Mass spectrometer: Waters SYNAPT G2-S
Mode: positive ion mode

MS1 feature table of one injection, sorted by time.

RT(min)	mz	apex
0.12	199.178	4.0e2
0.14	360.332	4.0e2
0.14	618.341	2.9e2
0.19	306.304	4.6e2
0.19	577.359	3.1e2
0.19	356.114	2.9e2
0.21	421.230	3.0e2
0.26	226.181	3.0e2
0.28	227.107	3.2e2
0.28	351.153	3.2e2
0.31	414.163	2.9e2
0.32	164.993	3.7e2
0.32	637.961	3.4e2
0.32	337.136	3.1e2
0.32	335.135	2.9e2
0.34	275.089	4.0e2
0.34	135.079	3.8e2
0.34	556.433	3.5e2
0.34	373.065	3.3e2
0.34	316.083	3.0e2
0.34	632.105	3.0e2
0.34	623.299	3.0e2
0.34	528.189	2.9e2
0.36	266.998	5.3e2
0.36	803.237	4.7e2
0.36	294.141	3.9e2
0.37	344.110	4.9e2
0.37	424.195	4.6e2
0.37	275.045	3.8e2
0.37	391.204	3.8e2
0.37	310.196	3.2e2
0.37	679.423	3.1e2
0.37	259.058	2.9e2
0.39	488.197	3.3e2
0.39	200.089	3.2e2
0.41	294.068	5.4e2
0.41	417.104	3.9e2
0.41	207.029	3.8e2
0.41	304.080	3.7e2
0.41	337.230	3.2e2
